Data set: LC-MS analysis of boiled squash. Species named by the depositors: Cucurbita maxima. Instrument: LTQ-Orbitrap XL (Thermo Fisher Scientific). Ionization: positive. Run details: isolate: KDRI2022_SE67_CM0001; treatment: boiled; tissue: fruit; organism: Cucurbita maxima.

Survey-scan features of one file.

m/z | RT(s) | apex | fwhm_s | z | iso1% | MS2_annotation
309.129 | 364 | 1.2e6 | 11 | 1 | 10 |
667.229 | 364 | 1.2e6 | 20 | 1 | 27 |
145.050 | 366 | 4.9e6 | 8 | 1 | 7 |
166.053 | 366 | 1.6e6 | 8 | - | - |
223.081 | 366 | 8.7e5 | 10 | 1 | 9 |
198.097 | 367 | 4.0e6 | 17 | 1 | 5 |
127.039 | 367 | 3.7e6 | 8 | 1 | 5 |
325.113 | 371 | 8.1e7 | 11 | 1 | 14 |
289.092 | 371 | 6.1e6 | 10 | 1 | 13 |
145.050 | 371 | 5.9e6 | 11 | 1 | 6 |
342.139 | 371 | 3.9e6 | 10 | 1 | 12 |
649.219 | 371 | 3.3e6 | 11 | 1 | 26 |
271.081 | 371 | 2.3e6 | 10 | 1 | 13 |
370.171 | 371 | 1.9e6 | 11 | 1 | 17 |
226.128 | 371 | 1.8e6 | 20 | 1 | 8 |
504.192 | 371 | 1.3e6 | 10 | 1 | 16 |
253.071 | 371 | 9.8e5 | 11 | 1 | 13 |
259.081 | 371 | 9.8e5 | 11 | 1 | 10 |
307.102 | 371 | 8.7e5 | 11 | 1 | 10 |
266.123 | 371 | 8.6e5 | 16 | 1 | 10 |
223.060 | 371 | 7.9e5 | 10 | 1 | 9 |
180.087 | 372 | 2.5e6 | 17 | 1 | 5 |
325.119 | 372 | 8.5e5 | 10 | 1 | 10 |
325.122 | 372 | 7.1e5 | 7 | 1 | 12 |
204.087 | 374 | 5.8e6 | 12 | 1 | 7 |
487.166 | 374 | 4.9e6 | 12 | 1 | 20 |
505.176 | 374 | 4.2e6 | 11 | 1 | 19 |
310.113 | 374 | 9.4e5 | 11 | 1 | 9 |
284.080 | 374 | 7.5e5 | 23 | 1 | 10 |
684.256 | 375 | 3.7e6 | 11 | 1 | 27 |
127.039 | 375 | 3.0e6 | 12 | - | - |
118.086 | 375 | 2.6e6 | 5 | 1 | 5 |
1026.372 | 375 | 8.6e5 | 12 | 1 | 41 |
712.287 | 375 | 7.6e5 | 11 | 1 | 24 |
117.055 | 375 | 7.3e5 | 15 | - | - |
235.129 | 377 | 7.3e6 | 9 | 1 | 10 |
705.185 | 377 | 7.5e5 | 11 | 1 | 27 |
129.066 | 378 | 1.4e6 | 4 | 1 | 14 |
146.081 | 378 | 1.0e6 | 9 | 1 | 7 |
321.104 | 378 | 6.4e5 | 7 | 1 | 10 |
203.150 | 380 | 3.4e7 | 7 | 1 | 9 |
191.103 | 380 | 3.4e6 | 9 | 1 | 7 |
385.092 | 380 | 9.6e5 | 12 | 1 | 12 |
222.097 | 381 | 9.7e5 | 10 | 1 | 8 |
153.076 | 383 | 2.0e6 | 15 | 1 | 5 |
134.081 | 383 | 1.4e6 | 13 | - | - |
332.155 | 383 | 1.1e6 | 7 | 1 | 12 |
315.128 | 383 | 9.5e5 | 9 | 1 | 11 |
135.065 | 383 | 6.6e5 | 9 | - | - |
381.079 | 386 | 2.8e6 | 46 | 1 | 12 |
116.071 | 386 | 1.3e6 | 4 | - | - |
163.060 | 387 | 2.3e6 | 6 | - | - |
702.266 | 387 | 2.1e6 | 25 | 1 | 26 |
1044.383 | 387 | 1.4e6 | 24 | 1 | 39 |
476.197 | 387 | 7.8e5 | 7 | 1 | 17 |
1386.500 | 387 | 6.1e5 | 18 | 1 | 56 |
360.150 | 389 | 1.6e7 | 32 | 1 | 13 |
343.123 | 389 | 3.5e6 | 19 | 1 | 12 |
522.203 | 389 | 3.2e6 | 15 | 1 | 19 |
160.097 | 389 | 2.6e6 | 7 | 1 | 7 |
550.234 | 390 | 1.0e6 | 13 | 1 | 20 |
685.240 | 390 | 9.0e5 | 15 | 1 | 23 |
116.071 | 391 | 1.7e7 | 6 | 1 | 6 |
388.181 | 391 | 1.7e7 | 15 | 1 | 16 |
173.092 | 391 | 5.6e6 | 7 | - | - |
458.187 | 391 | 3.1e6 | 9 | 1 | 21 |
163.060 | 391 | 2.4e6 | 10 | - | - |
342.139 | 391 | 2.3e6 | 9 | 1 | 13 |
649.219 | 391 | 1.3e6 | 9 | 1 | 25 |
667.229 | 391 | 9.0e5 | 10 | 1 | 23 |
138.055 | 391 | 8.6e5 | 4 | - | - |
161.092 | 393 | 2.6e7 | 4 | 1 | 8 |
116.071 | 393 | 1.7e7 | 9 | 1 | 6 |
730.298 | 393 | 8.8e5 | 16 | 1 | 27 |
504.192 | 393 | 8.6e5 | 10 | 1 | 18 |
138.055 | 394 | 5.7e6 | 4 | - | - |
143.082 | 394 | 8.6e5 | 7 | - | - |
161.092 | 396 | 3.2e7 | 6 | 1 | 7 |
503.208 | 396 | 5.0e6 | 7 | 1 | 19 |
677.261 | 396 | 1.3e6 | 11 | 1 | 25 |
139.058 | 396 | 1.2e6 | 4 | - | - |
322.149 | 397 | 6.5e5 | 8 | 1 | 18 |
138.055 | 399 | 7.3e7 | 6 | 1 | 0 |
173.092 | 399 | 1.2e7 | 9 | 1 | 7 |
857.325 | 399 | 6.3e6 | 11 | 1 | 35 |
139.058 | 399 | 5.6e6 | 5 | 1 | 3 |
515.208 | 399 | 5.1e6 | 11 | 1 | 20 |
205.118 | 399 | 4.0e6 | 6 | 1 | 8 |
222.097 | 400 | 1.3e6 | 9 | 1 | 7 |
153.076 | 400 | 1.3e6 | 5 | 1 | 6 |
187.108 | 400 | 1.0e6 | 9 | - | - |
123.065 | 400 | 9.4e5 | 5 | - | - |
275.103 | 400 | 8.1e5 | 8 | 1 | 12 |
138.055 | 402 | 6.3e7 | 11 | 1 | 0 |
315.128 | 402 | 1.2e6 | 8 | 1 | 11 |
569.229 | 402 | 6.7e5 | 8 | 1 | 23 |
139.058 | 404 | 4.7e6 | 6 | 1 | 4 |
302.144 | 404 | 2.8e6 | 8 | 1 | 10 |
285.118 | 404 | 1.5e6 | 9 | 1 | 9 |
330.176 | 404 | 1.1e6 | 9 | 1 | 14 |
587.229 | 407 | 8.8e5 | 8 | 1 | 23 |
864.319 | 408 | 7.1e5 | 10 | 1 | 31 |
522.203 | 410 | 3.2e6 | 10 | 1 | 21 |
143.081 | 410 | 1.3e6 | 8 | 1 | 5 |
330.139 | 415 | 1.3e6 | 10 | 1 | 12 |
263.087 | 415 | 1.0e6 | 8 | 1 | 9 |
193.071 | 417 | 8.3e5 | 5 | - | - |
162.112 | 417 | 6.1e5 | 10 | 1 | 8 |
175.108 | 418 | 1.2e7 | 8 | 1 | 7 |
129.055 | 420 | 8.6e5 | 5 | - | - |
238.038 | 420 | 6.7e5 | 8 | 1 | 7 |
193.071 | 421 | 4.7e6 | 6 | 1 | 8 |
238.092 | 421 | 2.5e6 | 8 | 1 | 8 |
147.065 | 421 | 1.6e6 | 5 | - | - |
228.108 | 421 | 1.5e6 | 6 | 1 | 7 |
131.118 | 421 | 1.1e6 | 6 | - | - |
256.139 | 421 | 1.1e6 | 6 | 1 | 9 |
220.082 | 421 | 8.7e5 | 8 | - | - |
272.088 | 421 | 7.9e5 | 6 | - | - |
249.037 | 421 | 7.0e5 | 8 | - | - |
230.113 | 423 | 1.3e7 | 8 | 1 | 10 |
341.101 | 423 | 3.3e6 | 6 | 1 | 12 |
176.103 | 424 | 2.1e7 | 6 | 1 | 7 |
256.081 | 424 | 1.7e7 | 6 | 1 | 12 |
348.070 | 424 | 9.5e6 | 6 | 1 | 11 |
305.109 | 424 | 8.5e6 | 6 | 1 | 10 |
306.093 | 424 | 4.8e6 | 6 | 1 | 10 |
177.039 | 424 | 4.5e6 | 6 | 1 | 6 |
291.130 | 424 | 4.1e6 | 6 | 1 | 8 |
331.088 | 424 | 3.6e6 | 6 | 1 | 9 |
286.150 | 424 | 2.9e6 | 7 | 1 | 10 |
314.181 | 424 | 2.0e6 | 6 | 1 | 11 |
664.116 | 424 | 2.0e6 | 6 | 1 | 21 |
269.123 | 424 | 1.8e6 | 6 | 1 | 10 |
244.093 | 424 | 1.7e6 | 6 | - | - |
356.119 | 424 | 1.6e6 | 7 | 1 | 14 |
124.039 | 424 | 1.5e6 | 6 | - | - |
219.097 | 424 | 1.2e6 | 6 | - | - |
205.118 | 424 | 1.1e6 | 7 | - | - |
316.160 | 424 | 9.6e5 | 9 | 1 | 12 |
302.135 | 424 | 9.1e5 | 6 | - | - |
219.134 | 424 | 9.0e5 | 6 | - | - |
332.562 | 424 | 8.8e5 | 4 | - | - |
339.092 | 424 | 8.3e5 | 6 | - | - |
325.043 | 424 | 8.1e5 | 6 | 1 | 6 |
132.102 | 424 | 7.4e5 | 6 | - | - |
141.018 | 424 | 7.3e5 | 6 | - | - |
107.070 | 424 | 6.7e5 | 4 | - | - |
384.150 | 424 | 6.6e5 | 6 | 1 | 15 |
299.134 | 424 | 6.4e5 | 9 | 1 | 10 |
136.062 | 424 | 6.4e5 | 4 | - | - |
344.134 | 426 | 9.1e6 | 6 | 1 | 16 |
118.086 | 426 | 2.1e6 | 6 | - | - |
174.076 | 426 | 1.7e6 | 6 | - | - |
612.250 | 426 | 1.5e6 | 6 | - | - |
330.060 | 426 | 1.5e6 | 6 | - | - |
146.092 | 426 | 1.4e6 | 6 | - | - |
182.081 | 426 | 1.3e6 | 7 | 1 | 8 |
189.123 | 426 | 1.2e6 | 6 | 1 | 8 |
307.083 | 426 | 1.1e6 | 7 | 2 | 19 |
192.087 | 426 | 8.0e5 | 6 | - | - |
682.219 | 426 | 8.0e5 | 4 | 1 | 27 |
674.215 | 426 | 6.8e5 | 7 | - | - |
130.086 | 427 | 4.0e7 | 6 | 1 | 5 |
332.134 | 427 | 1.8e6 | 9 | 1 | 13 |
118.086 | 430 | 2.4e7 | 6 | 1 | 6 |
293.008 | 430 | 1.3e6 | 66 | - | - |
190.119 | 431 | 6.8e6 | 12 | 1 | 8 |
460.202 | 431 | 6.5e5 | 10 | 1 | 17 |
118.086 | 433 | 2.9e7 | 7 | 1 | 6 |
118.086 | 436 | 3.0e7 | 11 | 1 | 6 |
308.091 | 439 | 4.1e7 | 17 | 1 | 11 |
615.175 | 439 | 2.6e6 | 14 | 1 | 21 |
118.086 | 444 | 4.5e6 | 8 | - | - |
171.149 | 471 | 9.6e5 | 74 | - | - |
118.086 | 481 | 1.9e6 | 12 | - | - |
150.058 | 481 | 7.0e5 | 7 | - | - |
118.086 | 490 | 2.3e6 | 10 | 1 | 5 |
284.170 | 491 | 8.2e5 | 23 | 1 | 11 |
150.058 | 499 | 2.6e6 | 19 | 1 | 5 |
171.149 | 507 | 8.8e5 | 28 | - | - |
158.003 | 507 | 6.7e5 | 26 | - | - |
150.058 | 509 | 2.2e6 | 7 | - | - |
177.039 | 511 | 6.9e5 | 43 | 1 | 6 |
130.086 | 512 | 9.2e5 | 10 | - | - |
150.058 | 516 | 1.8e6 | 10 | - | - |
158.003 | 516 | 6.5e5 | 5 | - | - |
171.149 | 517 | 8.4e5 | 8 | 1 | 12 |
158.003 | 517 | 7.0e5 | 35 | - | - |
150.058 | 521 | 1.5e6 | 8 | - | - |
130.086 | 521 | 1.1e6 | 15 | 1 | 6 |
204.134 | 521 | 6.9e5 | 27 | - | - |
130.086 | 531 | 1.1e6 | 17 | - | - |
150.058 | 536 | 1.2e6 | 9 | - | - |
308.091 | 538 | 2.7e6 | 29 | 1 | 11 |
210.061 | 548 | 3.8e6 | 25 | 1 | 6 |
193.034 | 548 | 1.1e6 | 28 | 1 | 6 |
175.024 | 548 | 7.3e5 | 17 | 1 | 5 |
409.019 | 549 | 1.4e6 | 25 | 1 | 13 |
171.149 | 551 | 9.1e5 | 23 | - | - |
175.024 | 554 | 6.9e5 | 24 | - | - |
162.076 | 555 | 4.8e6 | 14 | 1 | 6 |
195.088 | 555 | 8.0e5 | 223 | - | - |
162.076 | 560 | 4.5e6 | 22 | - | - | C6H12NO4+
207.134 | 560 | 1.7e6 | 38 | 1 | 9 |
171.149 | 577 | 8.9e5 | 10 | - | - |
158.003 | 591 | 6.7e5 | 22 | - | - |
146.118 | 593 | 6.2e5 | 5 | 1 | 6 |
348.070 | 596 | 3.0e6 | 6 | 1 | 10 |
314.181 | 596 | 9.8e5 | 8 | 1 | 11 |
291.130 | 596 | 9.3e5 | 6 | 1 | 10 |
286.150 | 596 | 9.0e5 | 10 | 1 | 10 |
308.091 | 598 | 8.4e7 | 6 | 1 | 11 |
150.058 | 598 | 2.8e7 | 4 | 1 | 2 |
190.119 | 598 | 7.4e6 | 4 | 1 | 7 |
615.175 | 598 | 6.8e6 | 6 | 1 | 21 |
344.134 | 598 | 4.8e6 | 6 | 1 | 15 |
305.109 | 598 | 3.0e6 | 6 | 1 | 10 |
306.093 | 598 | 1.6e6 | 8 | 1 | 12 |
638.172 | 598 | 1.3e6 | 6 | - | - |
331.088 | 598 | 1.1e6 | 8 | 1 | 13 |
309.089 | 598 | 8.5e5 | 6 | - | - |
651.218 | 598 | 8.2e5 | 4 | - | - |
418.174 | 598 | 7.7e5 | 6 | - | - |
104.053 | 598 | 7.6e5 | 6 | - | - |
182.081 | 598 | 7.6e5 | 6 | 1 | 9 |
576.207 | 598 | 7.4e5 | 6 | 1 | 22 |
606.217 | 598 | 6.8e5 | 4 | - | - |
169.036 | 598 | 6.4e5 | 6 | - | - |
664.116 | 598 | 6.3e5 | 6 | 1 | 22 |
162.076 | 601 | 2.0e6 | 6 | - | - |
207.134 | 602 | 8.2e5 | 18 | - | - |
175.024 | 607 | 1.5e6 | 7 | 1 | 10 |
123.055 | 609 | 7.8e5 | 5 | - | - |
193.034 | 611 | 2.5e6 | 8 | 1 | 6 |
314.144 | 611 | 6.1e5 | 19 | 1 | 14 |
210.061 | 612 | 7.0e6 | 13 | 1 | 7 |
409.019 | 612 | 2.3e6 | 13 | 1 | 14 |
238.092 | 612 | 8.4e5 | 13 | 1 | 7 |
215.016 | 612 | 7.8e5 | 16 | 1 | 6 |
230.990 | 612 | 6.2e5 | 13 | 1 | 5 |
123.055 | 617 | 3.4e6 | 8 | 1 | 6 |
130.050 | 617 | 2.8e6 | 6 | - | - |
116.071 | 619 | 7.5e5 | 6 | 1 | 3 |
162.076 | 620 | 1.2e7 | 8 | 1 | 0 |
207.134 | 624 | 3.0e6 | 14 | 1 | 9 |
470.144 | 624 | 9.6e5 | 21 | 1 | 17 |
163.079 | 624 | 8.6e5 | 13 | 1 | 2 |
130.050 | 628 | 5.6e6 | 10 | - | - |
171.149 | 650 | 9.1e5 | 44 | - | - |
195.088 | 651 | 7.9e5 | 87 | - | - |
130.050 | 656 | 6.4e6 | 5 | 1 | 10 |
332.134 | 659 | 1.5e6 | 15 | 1 | 14 |
259.092 | 663 | 2.5e6 | 11 | 1 | 10 |
130.050 | 664 | 1.5e7 | 13 | 1 | 6 |
171.149 | 669 | 8.6e5 | 8 | - | - |
307.083 | 684 | 1.2e6 | 14 | 2 | 21 |
330.060 | 688 | 1.6e6 | 12 | 1 | 10 |
158.003 | 693 | 7.5e5 | 24 | - | - |
195.088 | 693 | 7.4e5 | 123 | - | - |
204.134 | 712 | 1.6e6 | 8 | 1 | 9 |
132.102 | 715 | 9.3e5 | 7 | - | - |
132.102 | 719 | 3.4e6 | 5 | - | - |
304.139 | 720 | 2.5e6 | 8 | 1 | 15 |
133.105 | 722 | 9.4e5 | 6 | - | - |
346.055 | 725 | 2.2e6 | 6 | 1 | 11 |
182.081 | 727 | 9.8e6 | 6 | - | - |
132.099 | 734 | 7.6e5 | 6 | 1 | 6 |
132.102 | 737 | 7.8e7 | 7 | 1 | 0 |
133.105 | 737 | 5.1e6 | 9 | 1 | 3 |
390.187 | 738 | 1.2e6 | 10 | 1 | 17 |
176.092 | 738 | 8.7e5 | 6 | - | - |
132.102 | 740 | 8.1e7 | 12 | 1 | 0 |
133.105 | 740 | 5.4e6 | 9 | 1 | 2 |
241.155 | 741 | 1.1e6 | 32 | 1 | 12 |
171.149 | 741 | 8.7e5 | 63 | - | - |
165.055 | 743 | 1.2e6 | 6 | 1 | 20 |
674.226 | 743 | 7.0e5 | 26 | 1 | 26 |
183.084 | 744 | 4.0e6 | 6 | 1 | 4 |
182.081 | 746 | 3.9e7 | 7 | 1 | 8 |
165.055 | 746 | 2.7e6 | 6 | 1 | 9 |
440.166 | 746 | 2.1e6 | 9 | 1 | 23 |
136.076 | 746 | 8.4e5 | 6 | 1 | 6 |
182.081 | 749 | 1.9e7 | 4 | 1 | 17 |
268.104 | 750 | 3.1e7 | 7 | 1 | 11 |
526.189 | 750 | 1.0e6 | 7 | 1 | 22 |
132.102 | 751 | 1.1e7 | 9 | - | - |
176.092 | 751 | 2.2e6 | 6 | 1 | 6 |
221.149 | 751 | 6.1e5 | 9 | 1 | 10 |
259.092 | 754 | 6.2e6 | 19 | 1 | 11 |
304.150 | 754 | 7.6e5 | 13 | 1 | 12 |
132.102 | 757 | 3.7e7 | 6 | 1 | 0 |
390.187 | 757 | 1.1e6 | 10 | 1 | 17 |
132.102 | 762 | 9.9e7 | 9 | 1 | 0 |
416.141 | 762 | 4.5e7 | 6 | 1 | 16 |
133.105 | 762 | 6.5e6 | 9 | 1 | 2 |
831.275 | 762 | 2.9e6 | 6 | 1 | 32 |
145.049 | 763 | 8.7e5 | 7 | 1 | 7 |
132.102 | 765 | 6.2e7 | 6 | 1 | 0 |
384.223 | 765 | 1.3e7 | 9 | 1 | 18 |
253.128 | 766 | 6.2e6 | 8 | 1 | 11 |
270.155 | 766 | 4.4e6 | 9 | 1 | 10 |
275.110 | 766 | 2.2e6 | 8 | 1 | 9 |
505.249 | 766 | 1.2e6 | 8 | 1 | 20 |
291.084 | 766 | 8.1e5 | 9 | 1 | 12 |
284.099 | 771 | 4.9e6 | 8 | 1 | 11 |
252.109 | 771 | 7.3e5 | 6 | 1 | 9 |
358.171 | 773 | 7.1e5 | 8 | 1 | 13 |
152.057 | 773 | 7.0e5 | 7 | - | - |
158.003 | 773 | 6.1e5 | 42 | - | - |
253.128 | 781 | 1.1e7 | 9 | 1 | 11 |
400.146 | 781 | 2.3e6 | 6 | 1 | 16 |
275.110 | 781 | 1.8e6 | 9 | 1 | 10 |
298.186 | 782 | 8.8e6 | 9 | 1 | 13 |
505.249 | 782 | 2.6e6 | 8 | 1 | 22 |
163.060 | 782 | 8.3e5 | 6 | 1 | 4 |
270.155 | 794 | 6.3e6 | 10 | 1 | 11 |
505.249 | 794 | 2.8e6 | 6 | 1 | 22 |
529.207 | 794 | 6.2e5 | 8 | 1 | 20 |
145.050 | 794 | 6.1e5 | 8 | - | - |
158.003 | 799 | 6.5e5 | 7 | - | - |
132.102 | 809 | 1.1e6 | 12 | - | - |
372.186 | 811 | 7.3e5 | 10 | 1 | 14 |
171.149 | 818 | 8.1e5 | 19 | - | - |
107.049 | 823 | 1.2e6 | 5 | - | - |
304.139 | 828 | 1.5e6 | 10 | 1 | 14 |
158.003 | 842 | 9.4e5 | 55 | - | - |
195.088 | 844 | 6.9e5 | 83 | - | - |
399.186 | 845 | 1.2e6 | 8 | 1 | 18 |
132.102 | 845 | 7.6e5 | 34 | - | - | C6H14NO2+
430.171 | 847 | 3.8e6 | 10 | 1 | 22 |
253.118 | 847 | 2.7e6 | 10 | 1 | 12 |
395.133 | 847 | 2.4e6 | 10 | 1 | 21 |
458.202 | 847 | 7.4e5 | 10 | 1 | 21 |
132.102 | 855 | 7.3e5 | 17 | - | - |
372.186 | 859 | 2.4e6 | 8 | 1 | 15 |
400.217 | 859 | 1.7e6 | 7 | 1 | 18 |
210.076 | 861 | 6.9e5 | 5 | - | - |
210.076 | 867 | 1.1e7 | 8 | 1 | 11 |
132.102 | 872 | 6.8e5 | 20 | - | - | C6H14NO2+
158.003 | 874 | 1.1e6 | 28 | - | - |
171.149 | 874 | 8.4e5 | 42 | - | - |
474.160 | 885 | 6.2e5 | 8 | 1 | 19 |
166.086 | 887 | 1.1e7 | 5 | 1 | 5 | C9H12NO2+
427.228 | 887 | 7.0e5 | 6 | 1 | 18 |
382.171 | 889 | 3.1e6 | 8 | 1 | 17 |
547.250 | 890 | 1.4e6 | 6 | 1 | 27 |
404.152 | 890 | 8.3e5 | 8 | 1 | 13 |
120.081 | 892 | 6.2e6 | 9 | 1 | 9 |
166.086 | 893 | 9.7e7 | 9 | 1 | 10 | C9H12NO2+
120.081 | 893 | 7.3e6 | 7 | 1 | 8 |
132.102 | 906 | 6.7e5 | 32 | - | - |
171.149 | 907 | 7.7e5 | 10 | - | - |
171.149 | 917 | 7.2e5 | 6 | - | - |
220.118 | 919 | 8.6e6 | 8 | 1 | 11 |
464.176 | 920 | 7.8e5 | 8 | 1 | 20 |
428.141 | 930 | 2.0e6 | 9 | 1 | 17 |
195.088 | 939 | 6.5e5 | 57 | - | - |
267.134 | 944 | 9.4e5 | 9 | 1 | 14 |
171.149 | 960 | 7.6e5 | 50 | - | - |
158.003 | 979 | 8.7e5 | 13 | - | - |
474.173 | 981 | 1.6e6 | 8 | 1 | 21 |
370.171 | 981 | 1.5e6 | 8 | 1 | 13 |
398.202 | 981 | 1.1e6 | 8 | 1 | 18 |
335.134 | 981 | 6.2e5 | 8 | 1 | 16 |
386.202 | 988 | 2.6e6 | 8 | 1 | 15 |
414.233 | 988 | 1.1e6 | 8 | 1 | 18 |
298.097 | 991 | 1.1e7 | 8 | 1 | 12 |
414.176 | 999 | 8.9e5 | 9 | 1 | 22 |
413.141 | 1001 | 7.0e5 | 7 | 1 | 16 |
448.194 | 1006 | 7.2e5 | 9 | 1 | 21 |
171.149 | 1023 | 7.0e5 | 7 | - | - |
158.003 | 1030 | 9.6e5 | 58 | - | - |
414.133 | 1036 | 1.3e6 | 7 | 1 | 16 |
205.097 | 1038 | 4.0e7 | 9 | 1 | 12 |
188.070 | 1038 | 7.0e6 | 9 | 1 | 12 |
409.187 | 1038 | 1.2e6 | 6 | 1 | 24 |
649.297 | 1039 | 1.5e6 | 6 | 1 | 34 |
265.143 | 1041 | 1.1e6 | 7 | 1 | 15 |
462.233 | 1041 | 6.8e5 | 7 | 1 | 27 |
107.049 | 1044 | 3.4e6 | 4 | 1 | 7 |
420.186 | 1045 | 1.9e7 | 8 | 1 | 20 |
448.217 | 1045 | 5.1e6 | 8 | 1 | 22 |
107.049 | 1045 | 3.7e6 | 8 | 1 | 6 |
425.142 | 1045 | 1.0e6 | 9 | 1 | 18 |
107.049 | 1047 | 3.5e6 | 6 | 1 | 6 |
403.196 | 1052 | 2.7e6 | 9 | 1 | 21 |
448.254 | 1052 | 7.0e5 | 9 | 1 | 22 |
342.176 | 1069 | 2.7e6 | 9 | 1 | 15 |
370.207 | 1069 | 1.1e6 | 9 | 1 | 16 |
375.144 | 1071 | 6.3e5 | 9 | 1 | 19 |
398.202 | 1074 | 1.2e6 | 16 | 1 | 19 |
426.233 | 1074 | 6.2e5 | 14 | 1 | 17 |
102.128 | 1086 | 6.9e5 | 7 | - | - |
674.302 | 1088 | 1.3e6 | 9 | 1 | 33 |
312.165 | 1090 | 1.2e6 | 9 | 1 | 12 |
548.306 | 1092 | 9.0e5 | 7 | 1 | 28 |
102.128 | 1099 | 8.9e5 | 13 | - | - |
158.003 | 1099 | 8.6e5 | 13 | - | - |
171.149 | 1105 | 6.3e5 | 20 | - | - |
